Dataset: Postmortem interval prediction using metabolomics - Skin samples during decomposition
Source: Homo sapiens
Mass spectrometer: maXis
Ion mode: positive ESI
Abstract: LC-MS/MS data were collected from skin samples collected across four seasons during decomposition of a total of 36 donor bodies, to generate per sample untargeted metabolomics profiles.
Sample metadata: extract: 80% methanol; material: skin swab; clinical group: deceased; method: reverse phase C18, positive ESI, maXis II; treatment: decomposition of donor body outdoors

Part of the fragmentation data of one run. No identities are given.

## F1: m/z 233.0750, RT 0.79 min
Peak m/z = 113.047; 130.066; 132.079; 132.095; 143.101; 161.129; 167.952; 173.076; 174.074; 186.070; 186.160; 187.067; 187.147; 199.013; 207.060; 211.054; 215.025; 215.133; 216.141; 216.160; 225.047; 227.005
I = 8434; 5904; 2169; 7352; 6025; 6025; 6389; 10000; 8197; 4941; 6389; 3375; 8558; 5423; 3614; 7831; 6025; 1807; 5544; 6625; 2169; 7713

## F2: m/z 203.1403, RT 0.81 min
Peak m/z = 78.916; 101.027; 109.101; 132.104; 143.091; 155.078; 156.139; 157.136; 163.019; 172.112; 178.969; 185.084; 185.125; 203.142
I = 903; 1019; 262; 4045; 466; 801; 801; 1412; 611; 349; 640; 815; 1602; 10000

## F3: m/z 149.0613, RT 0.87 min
Peak m/z = 105.003; 105.036; 105.069; 130.047; 149.059
I = 643; 1986; 417; 756; 10000

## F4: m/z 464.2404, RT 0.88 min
Peak m/z = 105.071; 106.067; 122.097; 123.101; 225.103; 234.087
I = 3789; 649; 10000; 1694; 472; 401

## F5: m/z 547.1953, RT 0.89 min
Peak m/z = 233.087; 306.136; 337.102; 337.287; 338.111; 545.189
I = 1331; 423; 10000; 416; 2961; 484

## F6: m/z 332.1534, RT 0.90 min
Peak m/z = 105.043; 105.071; 106.045; 117.074; 122.099; 123.064; 123.102; 149.062; 150.069; 158.121; 162.933; 165.057; 171.055; 185.123; 201.041; 215.097; 225.073; 233.127; 239.226; 287.157; 315.051; 315.107
I = 828; 4893; 756; 1141; 9316; 556; 1427; 10000; 828; 556; 599; 528; 913; 428; 728; 898; 728; 585; 728; 699; 1170; 842

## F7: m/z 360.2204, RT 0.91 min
Peak m/z = 105.032; 105.070; 106.071; 121.030; 122.097; 123.101; 143.104; 157.088; 163.009; 163.076; 164.084; 199.069; 225.111; 227.207; 232.115; 243.989; 245.118; 257.223; 265.133; 321.216; 358.238
I = 1283; 3872; 929; 1040; 4624; 1593; 1062; 1305; 1217; 10000; 1305; 1062; 1637; 840; 863; 1217; 1106; 775; 641; 1129; 1106

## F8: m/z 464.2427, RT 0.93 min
Peak m/z = 93.067; 105.074; 106.066; 107.078; 122.100; 123.084; 134.057; 171.085; 177.019; 202.065; 233.079; 237.066; 252.124; 289.933; 303.111; 305.211; 323.982; 328.237; 337.010; 337.105; 376.015; 407.115
I = 759; 5322; 927; 759; 10000; 660; 688; 618; 674; 759; 646; 688; 618; 829; 1124; 745; 703; 745; 829; 1250; 632; 745

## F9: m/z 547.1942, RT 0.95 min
Peak m/z = 204.085; 232.158; 233.076; 234.079; 337.104; 338.102; 342.955; 365.148; 391.920; 469.018
I = 537; 507; 1348; 424; 10000; 2688; 416; 522; 424; 424

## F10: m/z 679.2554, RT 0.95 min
Peak m/z = 337.102; 338.060; 338.108; 339.097; 365.141; 366.095; 366.136; 367.076
I = 5903; 509; 761; 526; 10000; 834; 1797; 436

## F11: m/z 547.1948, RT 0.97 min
Peak m/z = 232.135; 233.080; 274.086; 337.105; 338.108; 354.979
I = 404; 1713; 522; 10000; 2235; 453

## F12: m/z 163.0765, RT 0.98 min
Peak m/z = 105.034; 106.036; 106.051; 163.078
I = 2568; 887; 489; 10000

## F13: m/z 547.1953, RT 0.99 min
Peak m/z = 209.008; 233.083; 337.010; 337.104; 338.104; 339.101; 340.049; 365.124
I = 407; 2072; 412; 10000; 1740; 533; 417; 473

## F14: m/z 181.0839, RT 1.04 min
Peak m/z = 113.953; 123.024; 129.104; 138.086; 138.953; 151.076; 153.025; 159.968; 181.084
I = 1790; 2451; 1556; 1635; 1907; 2296; 856; 2296; 10000

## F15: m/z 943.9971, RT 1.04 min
Peak m/z = 319.034; 333.127; 340.928; 365.983; 368.423; 380.954; 413.925; 424.490; 455.817; 482.068; 661.845; 663.332; 696.782; 797.020; 944.003
I = 1019; 1000; 830; 509; 1113; 849; 944; 736; 566; 679; 1170; 641; 528; 528; 10000

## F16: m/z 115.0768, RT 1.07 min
Peak m/z = 97.056; 115.077
I = 1827; 10000

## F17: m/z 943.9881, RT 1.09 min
Peak m/z = 301.130; 363.942; 521.075; 619.014; 654.923; 663.325; 703.094; 721.677; 733.785; 774.276; 808.815; 852.386; 931.265; 944.000
I = 844; 273; 583; 509; 509; 323; 385; 186; 397; 422; 236; 434; 136; 10000

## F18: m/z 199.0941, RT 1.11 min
Peak m/z = 105.028
I = 10000

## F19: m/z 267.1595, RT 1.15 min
Peak m/z = 164.087; 175.125; 177.059; 181.037; 205.042; 205.183; 207.058; 208.101; 239.150; 249.155; 258.964; 263.036; 265.253; 267.156
I = 377; 927; 879; 706; 974; 848; 1083; 691; 565; 565; 675; 534; 722; 10000

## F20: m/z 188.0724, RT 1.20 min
Peak m/z = 109.066; 113.058; 117.077; 144.078; 145.138; 146.060; 160.068; 163.058; 188.073
I = 1578; 2018; 2047; 1578; 1608; 585; 1725; 1492; 10000

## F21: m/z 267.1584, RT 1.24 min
Peak m/z = 121.095; 132.870; 134.093; 138.053; 151.040; 181.143; 197.011; 207.063; 209.078; 247.080; 249.296; 263.033; 265.201; 267.159
I = 515; 579; 1576; 1511; 1479; 2476; 1832; 1383; 2412; 1287; 868; 1929; 1350; 10000

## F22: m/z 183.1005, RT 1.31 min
Peak m/z = 141.950; 159.934; 159.980; 164.086; 165.084
I = 4019; 5099; 5000; 6863; 10000

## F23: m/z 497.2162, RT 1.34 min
Peak m/z = 159.097; 233.078; 241.116; 261.100; 337.102; 337.177; 338.015; 338.111; 365.135; 479.009
I = 663; 454; 409; 536; 10000; 654; 418; 3201; 1064; 446

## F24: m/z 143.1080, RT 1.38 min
Peak m/z = 107.088; 125.097; 126.088; 129.959; 143.109
I = 403; 6162; 1455; 464; 10000

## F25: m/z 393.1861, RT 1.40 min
Peak m/z = 111.080; 183.087; 187.129; 200.960; 203.051; 217.059; 231.099; 232.170; 233.075; 234.031; 234.078; 251.098; 252.052; 315.043; 338.707; 343.200; 348.207; 391.192
I = 1221; 1164; 801; 1030; 1107; 630; 1298; 725; 10000; 1069; 1240; 974; 649; 706; 420; 420; 744; 706

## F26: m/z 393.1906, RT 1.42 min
Peak m/z = 167.029; 183.038; 183.088; 183.101; 188.075; 210.999; 220.085; 223.101; 225.001; 233.080; 234.087; 235.084; 245.001; 249.052; 295.116; 359.260; 361.144; 391.212
I = 1105; 1190; 1671; 1841; 1898; 1246; 1105; 1133; 1332; 10000; 2749; 1218; 822; 1133; 1416; 935; 1587; 1473

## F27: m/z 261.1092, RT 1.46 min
Peak m/z = 183.129; 217.086; 221.156; 224.158; 233.145; 243.011
I = 3031; 5252; 5455; 4644; 10000; 4242

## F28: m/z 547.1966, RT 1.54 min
Peak m/z = 233.065; 233.083; 337.106; 338.059; 338.115; 407.072
I = 856; 1616; 10000; 605; 1395; 415

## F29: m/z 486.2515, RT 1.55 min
Peak m/z = 137.094; 138.094; 172.086; 172.137; 173.131; 233.050; 261.120; 371.047; 371.231; 390.085; 464.941; 468.217; 470.343
I = 1193; 1009; 826; 10000; 2798; 1086; 750; 673; 612; 566; 520; 443; 581

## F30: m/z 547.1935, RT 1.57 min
Peak m/z = 233.079; 337.106; 338.114
I = 1300; 10000; 1838

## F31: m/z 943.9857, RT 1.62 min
Peak m/z = 233.068; 261.107; 292.710; 359.044; 369.709; 385.916; 416.961; 451.858; 503.874; 528.049; 600.673; 628.237; 631.195; 644.969; 663.350; 677.971; 707.848; 732.978; 744.177; 941.369; 943.990
I = 638; 798; 638; 526; 814; 479; 446; 319; 1499; 702; 383; 814; 239; 606; 781; 335; 335; 526; 558; 1260; 10000

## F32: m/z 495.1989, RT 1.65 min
Peak m/z = 144.082; 149.051; 214.990; 311.258; 322.216; 337.108; 338.063; 338.110; 339.087; 493.292
I = 712; 429; 635; 446; 403; 10000; 1201; 1381; 978; 437

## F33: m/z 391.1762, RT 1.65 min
Peak m/z = 167.035; 181.092; 195.062; 212.135; 231.145; 233.004; 233.077; 234.050; 234.080; 255.062; 261.078; 273.061; 355.075; 357.202; 389.181
I = 1470; 1030; 659; 625; 642; 540; 10000; 929; 878; 676; 693; 642; 726; 1098; 456

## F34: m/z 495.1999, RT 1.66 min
Peak m/z = 119.081; 167.027; 283.151; 291.065; 337.059; 337.101; 338.111; 339.061; 339.096; 391.178
I = 508; 497; 557; 428; 1244; 10000; 1522; 408; 1015; 478

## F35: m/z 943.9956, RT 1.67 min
Peak m/z = 302.950; 428.003; 431.841; 433.042; 485.081; 505.136; 506.171; 527.049; 535.991; 545.931; 557.033; 635.132; 639.099; 643.435; 688.826; 735.180; 792.886; 826.949; 846.802
I = 4047; 4522; 2261; 2143; 4761; 2619; 9761; 10000; 5119; 4761; 5950; 4286; 2856; 2381; 5358; 2143; 3570; 3453; 2500

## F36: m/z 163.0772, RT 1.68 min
Peak m/z = 105.036; 116.101; 145.082; 163.077
I = 4587; 464; 567; 10000

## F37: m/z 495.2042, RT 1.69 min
Peak m/z = 104.048; 149.057; 153.135; 211.016; 237.221; 247.047; 247.079; 251.043; 261.110; 267.156; 291.187; 292.887; 325.206; 337.108; 338.104; 338.965; 340.187; 340.354; 361.184; 439.229; 492.188; 493.152
I = 1562; 895; 781; 743; 495; 800; 876; 952; 1105; 1010; 476; 1010; 1219; 10000; 5312; 914; 648; 629; 800; 533; 495; 991

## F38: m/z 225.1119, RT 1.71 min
Peak m/z = 105.040; 122.099; 141.053; 141.093; 155.064; 166.083; 190.138; 207.109; 213.976; 221.019; 225.109
I = 1310; 1083; 1637; 731; 1613; 1008; 1008; 1990; 1385; 1360; 10000

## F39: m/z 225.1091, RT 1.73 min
Peak m/z = 101.027; 127.117; 178.055; 193.009; 219.041; 225.113
I = 2225; 2037; 909; 1442; 909; 10000

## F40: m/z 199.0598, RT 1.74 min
Peak m/z = 105.027; 126.067; 139.077; 140.975; 155.069; 160.996; 163.122; 167.082; 181.052; 181.085; 181.154; 182.089; 183.972
I = 3416; 2822; 2327; 891; 3960; 3267; 1732; 2673; 544; 10000; 3318; 1188; 941

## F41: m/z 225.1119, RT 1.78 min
Peak m/z = 91.050; 114.067; 126.944; 135.049; 165.074; 171.058; 197.024; 225.109
I = 1643; 1107; 1643; 1893; 2179; 2072; 1214; 10000

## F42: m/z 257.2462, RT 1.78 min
Peak m/z = 90.059; 112.051; 121.089; 133.083; 147.808; 163.075; 163.852; 165.054; 208.026; 228.232; 231.026; 235.093; 239.154; 239.221; 247.070; 257.249
I = 2362; 709; 2520; 1654; 787; 5117; 2126; 1929; 2717; 2008; 1417; 2678; 10000; 906; 1693; 8032

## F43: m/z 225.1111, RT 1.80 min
Peak m/z = 91.048; 105.035; 107.051; 119.087; 121.107; 149.132; 204.067; 225.115
I = 1843; 1870; 2656; 1490; 2086; 975; 948; 10000

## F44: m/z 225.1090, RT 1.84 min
Peak m/z = 91.056; 107.056; 149.103; 191.078; 201.992; 209.071; 209.145; 225.106
I = 1512; 1333; 974; 1282; 846; 1487; 1051; 10000

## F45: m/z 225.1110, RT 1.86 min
Peak m/z = 97.055; 107.088; 121.073; 159.974; 161.027; 161.102; 164.064; 166.077; 202.030; 206.080; 207.112; 208.047; 218.958; 222.084; 225.109
I = 1022; 1080; 825; 648; 491; 963; 1257; 1493; 1022; 727; 1454; 845; 982; 806; 10000

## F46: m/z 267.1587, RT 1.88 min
Peak m/z = 107.048; 125.134; 135.112; 165.051; 173.019; 203.075; 205.203; 233.030; 251.207
I = 10000; 6577; 9317; 6577; 9863; 8222; 4659; 8359; 5894

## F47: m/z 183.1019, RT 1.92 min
Peak m/z = 95.090; 107.062; 125.063; 137.101; 138.037; 147.089; 159.975; 165.061; 165.089; 170.069; 183.105
I = 979; 847; 2147; 1506; 734; 1168; 829; 791; 4067; 1074; 10000

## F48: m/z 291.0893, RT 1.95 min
Peak m/z = 112.084; 123.011; 123.044; 139.014; 139.040; 147.010; 147.047; 163.054; 165.053; 179.062; 181.000; 191.122; 207.066; 207.089; 228.141; 228.164; 236.111; 255.117; 257.082; 273.046; 273.077; 274.131
I = 4086; 3064; 9624; 3658; 9734; 2688; 1936; 3440; 10000; 2474; 2312; 3495; 3064; 2312; 1989; 2205; 1829; 1774; 1344; 2365; 3011; 2528

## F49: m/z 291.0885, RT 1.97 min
Peak m/z = 97.105; 101.068; 107.068; 123.038; 139.042; 141.054; 147.030; 148.045; 165.058; 166.057; 169.053; 172.026; 176.061; 207.066; 214.165; 221.049; 224.098; 238.960; 257.074; 260.120; 274.197; 291.091
I = 1790; 1949; 1598; 5176; 10000; 1661; 1310; 1853; 3386; 2715; 2365; 2556; 2173; 1693; 1310; 2491; 2524; 1757; 1342; 1278; 2491; 9873

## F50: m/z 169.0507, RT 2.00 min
Peak m/z = 97.067; 109.023; 109.068; 141.052; 142.056; 151.081; 169.053
I = 493; 2296; 862; 930; 414; 1389; 10000

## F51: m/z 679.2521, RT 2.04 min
Peak m/z = 337.105; 338.110; 365.136; 366.080; 366.140
I = 6304; 1283; 10000; 428; 2079

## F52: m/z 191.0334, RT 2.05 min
Peak m/z = 113.101; 130.134; 137.098; 155.105; 155.160; 172.108; 172.135; 173.162
I = 7673; 5813; 5117; 10000; 2558; 4766; 3023; 4418

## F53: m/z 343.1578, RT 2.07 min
Peak m/z = 105.038; 163.076; 164.078; 181.054; 193.095
I = 1494; 10000; 485; 1289; 439

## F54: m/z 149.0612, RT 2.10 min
Peak m/z = 105.007; 105.034; 126.999; 139.012; 149.060
I = 572; 1821; 518; 771; 10000

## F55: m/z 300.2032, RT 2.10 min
Peak m/z = 80.944; 90.065; 116.074; 117.082; 123.083; 125.064; 149.069; 169.055; 171.150; 177.110; 195.115; 204.071; 215.092; 223.054; 239.155; 240.100; 273.041; 281.121; 282.201; 283.172; 284.180; 285.174
I = 745; 900; 928; 1013; 900; 970; 816; 1224; 816; 1744; 731; 759; 1251; 759; 731; 787; 844; 816; 759; 10000; 4092; 1097

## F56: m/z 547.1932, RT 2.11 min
Peak m/z = 233.084; 311.158; 337.030; 337.106; 338.103; 339.114
I = 1220; 434; 459; 10000; 2017; 511

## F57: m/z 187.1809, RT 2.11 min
Peak m/z = 86.096; 99.067; 113.100; 123.086; 129.098; 131.876; 132.078; 155.025; 160.076; 167.074; 170.157; 171.106; 187.177
I = 735; 1143; 1755; 3184; 2490; 2327; 1061; 2163; 1592; 2123; 10000; 2734; 6123

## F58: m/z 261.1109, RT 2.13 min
Peak m/z = 103.015; 116.071; 118.051; 120.079; 146.046; 161.124; 161.150; 167.048; 167.120; 168.114; 214.119; 225.096; 235.168; 242.158; 243.035; 243.125; 245.141; 247.091; 253.061; 261.111
I = 429; 1294; 297; 1048; 303; 284; 120; 221; 271; 189; 240; 322; 373; 278; 240; 341; 227; 322; 253; 10000

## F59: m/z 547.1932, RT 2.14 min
Peak m/z = 217.046; 233.080; 267.172; 337.103; 338.100; 338.110; 367.130
I = 425; 1119; 416; 10000; 1549; 1783; 454

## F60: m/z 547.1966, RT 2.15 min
Peak m/z = 181.057; 233.080; 235.089; 277.071; 337.020; 337.105; 338.111; 349.134; 385.091; 399.073
I = 473; 1107; 513; 525; 593; 10000; 2271; 491; 491; 405

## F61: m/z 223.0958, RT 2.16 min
Peak m/z = 94.077; 95.051; 110.968; 125.999; 129.099; 164.080; 167.074; 168.032; 183.064; 192.992; 197.055; 204.099; 207.099; 210.015
I = 2432; 2973; 3784; 7841; 8786; 7705; 7027; 6218; 7164; 10000; 5945; 6759; 5136; 9864

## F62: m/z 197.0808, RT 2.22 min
Peak m/z = 95.055; 105.037; 108.016; 125.059; 136.054; 142.985; 151.038; 152.045; 155.057; 161.055; 169.089; 179.068; 179.106; 180.083; 181.082; 197.078
I = 955; 629; 652; 1432; 675; 396; 4458; 757; 384; 594; 373; 2537; 466; 652; 1246; 10000

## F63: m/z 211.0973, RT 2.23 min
Peak m/z = 80.043; 81.925; 99.110; 105.036; 107.085; 109.065; 129.109; 149.065; 150.025; 150.047; 151.111; 153.069; 153.095; 162.012; 167.062; 169.119; 175.103; 180.074; 192.099; 193.118; 193.145; 194.080
I = 1389; 1266; 1191; 5459; 1588; 1241; 1415; 10000; 1241; 1191; 1365; 1588; 3474; 1216; 1886; 1489; 2134; 1489; 1315; 2532; 1886; 1241
